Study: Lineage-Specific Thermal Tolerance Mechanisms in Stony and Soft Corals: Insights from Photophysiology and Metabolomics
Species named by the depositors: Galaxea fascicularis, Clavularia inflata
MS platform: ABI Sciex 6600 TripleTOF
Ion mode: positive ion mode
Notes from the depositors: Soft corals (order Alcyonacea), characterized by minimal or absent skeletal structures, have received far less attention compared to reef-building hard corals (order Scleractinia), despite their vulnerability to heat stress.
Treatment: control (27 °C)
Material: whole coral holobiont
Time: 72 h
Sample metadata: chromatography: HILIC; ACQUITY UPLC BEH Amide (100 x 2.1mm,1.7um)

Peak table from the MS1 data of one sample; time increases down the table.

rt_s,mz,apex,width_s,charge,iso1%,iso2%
29,706.258,3.9e6,5,-,-,-
29,536.276,3.5e6,4,-,-,-
29,748.267,3.5e6,5,-,-,-
29,86.256,3.1e6,3,-,-,-
29,815.310,2.8e6,5,-,-,-
29,721.345,2.2e6,5,-,-,-
29,457.193,1.4e7,3,-,-,-
29,603.170,1.4e7,3,1,32,-
29,751.266,1.2e7,3,-,-,-
29,426.151,1.0e7,3,-,-,-
29,712.243,9.5e6,3,-,-,-
29,368.109,8.5e6,2,-,-,-
29,728.217,7.2e6,2,-,-,-
29,458.177,7.1e6,2,-,-,-
29,573.181,7.0e6,3,-,-,-
29,608.257,5.0e6,3,-,-,-
29,560.199,3.7e6,3,-,-,-
29,552.230,3.4e6,5,-,-,-
29,831.304,3.3e6,3,-,-,-
29,746.289,2.4e6,4,-,-,-
30,844.286,4.0e6,3,-,-,-
30,1033.389,3.8e6,3,-,-,-
31,601.214,1.4e7,4,-,-,-
31,573.216,8.5e6,6,-,-,-
31,591.230,3.9e6,4,-,-,-
31,464.167,1.3e7,7,-,-,-
31,644.354,1.3e7,2,-,-,-
31,432.140,1.2e7,2,-,-,-
31,820.325,1.2e7,2,-,-,-
31,430.125,9.8e6,3,-,-,-
31,490.182,9.7e6,2,-,-,-
31,605.245,8.4e6,3,-,-,-
31,75.475,7.9e6,3,-,-,-
31,372.119,7.0e6,3,-,-,-
31,767.294,7.0e6,7,-,-,-
31,535.280,6.7e6,5,-,-,-
31,444.140,4.9e6,3,-,-,-
31,485.301,4.7e6,3,-,-,-
31,619.226,4.7e6,9,-,-,-
31,626.344,4.5e6,4,-,-,-
